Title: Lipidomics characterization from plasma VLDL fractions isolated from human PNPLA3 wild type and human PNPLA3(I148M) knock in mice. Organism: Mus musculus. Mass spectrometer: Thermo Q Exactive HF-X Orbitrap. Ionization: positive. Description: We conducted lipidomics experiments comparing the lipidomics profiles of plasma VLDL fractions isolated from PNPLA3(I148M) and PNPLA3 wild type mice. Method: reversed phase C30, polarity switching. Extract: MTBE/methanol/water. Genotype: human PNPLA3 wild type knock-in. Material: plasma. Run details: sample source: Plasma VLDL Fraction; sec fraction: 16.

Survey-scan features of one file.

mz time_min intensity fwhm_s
470.351 3.34 1.0e5 50
371.399 3.36 1.0e5 13
469.314 3.37 3.0e5 11
652.419 3.37 1.8e5 11
360.362 3.37 1.4e5 10
551.381 3.39 4.3e5 9
676.501 3.39 1.8e5 8
268.300 3.40 4.8e5 9
242.248 3.40 1.4e5 9
522.356 3.43 1.4e5 12
632.474 3.45 3.1e5 9
297.240 3.49 2.4e5 12
292.284 3.49 9.9e4 10
275.258 3.51 1.0e5 11
270.279 3.54 1.5e5 10
486.346 3.54 1.3e5 7
425.287 3.57 4.6e5 12
439.342 3.65 2.8e5 8
684.445 3.65 1.6e5 12
461.324 3.67 1.6e5 8
352.285 3.67 1.4e5 8
697.363 3.67 9.9e4 11
637.306 3.68 2.4e5 9
395.315 3.68 1.4e5 9
440.372 3.71 1.2e5 7
417.297 3.73 4.2e5 9
339.252 3.74 1.1e5 12
368.316 3.77 1.0e5 19
228.008 3.97 9.8e4 180
313.366 4.25 1.6e5 10
407.255 4.25 1.5e5 10
447.248 4.27 1.3e5 11
425.267 4.27 1.2e5 12
299.258 4.28 1.3e5 15
371.101 4.36 1.8e5 21
368.425 4.36 1.7e5 52
554.177 4.37 3.1e5 20
314.342 4.49 3.1e5 8
328.285 4.60 1.1e5 110
374.363 4.62 1.1e5 12
